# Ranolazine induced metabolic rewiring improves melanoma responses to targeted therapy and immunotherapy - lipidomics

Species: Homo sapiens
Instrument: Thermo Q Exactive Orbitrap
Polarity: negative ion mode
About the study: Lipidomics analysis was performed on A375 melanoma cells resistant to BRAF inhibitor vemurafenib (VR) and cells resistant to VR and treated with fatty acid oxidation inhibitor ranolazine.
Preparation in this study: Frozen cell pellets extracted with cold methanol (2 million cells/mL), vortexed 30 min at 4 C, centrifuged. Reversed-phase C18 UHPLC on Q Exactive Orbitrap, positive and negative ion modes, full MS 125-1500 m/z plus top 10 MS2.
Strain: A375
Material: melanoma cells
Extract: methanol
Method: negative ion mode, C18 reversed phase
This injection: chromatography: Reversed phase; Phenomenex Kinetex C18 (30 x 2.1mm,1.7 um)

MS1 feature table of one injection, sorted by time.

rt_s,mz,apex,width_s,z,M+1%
16,462.938,3.4e5,6,-,-
16,786.862,3.2e5,5,-,-
16,554.829,3.0e5,8,-,-
16,636.834,3.0e5,5,-,-
16,888.915,2.9e5,5,-,-
16,380.953,2.7e5,6,-,-
16,462.957,2.7e5,6,-,-
16,670.947,2.3e5,5,-,-
16,824.885,2.3e5,5,-,-
16,766.926,2.2e5,5,-,-
18,141.016,5.5e7,9,1,5
18,387.027,2.5e7,7,1,11
18,223.020,1.2e7,7,1,6
18,551.033,8.9e6,7,1,14
18,269.103,6.2e6,6,-,-
18,633.036,4.6e6,6,1,17
18,715.039,2.3e6,6,1,18
18,608.908,1.1e6,6,-,-
18,403.000,1.1e6,6,-,-
18,485.004,1.0e6,6,-,-
18,772.998,1.0e6,6,1,20
18,666.868,9.2e5,6,-,-
18,567.007,9.2e5,6,-,-
18,345.016,9.0e5,7,-,-
18,542.962,8.0e5,6,-,-
18,690.912,8.0e5,6,-,-
18,427.019,7.8e5,7,-,-
18,624.965,7.4e5,6,-,-
18,748.870,7.0e5,6,-,-
18,797.042,6.9e5,6,-,-
18,600.921,6.8e5,6,-,-
18,649.010,6.6e5,6,-,-
18,714.956,6.5e5,6,-,-
18,772.915,5.4e5,6,-,-
18,830.957,5.2e5,6,-,-
18,320.997,4.9e5,7,-,-
18,855.002,4.9e5,6,-,-
18,509.022,4.9e5,7,-,-
18,706.969,4.6e5,6,-,-
18,610.906,4.5e5,6,-,-
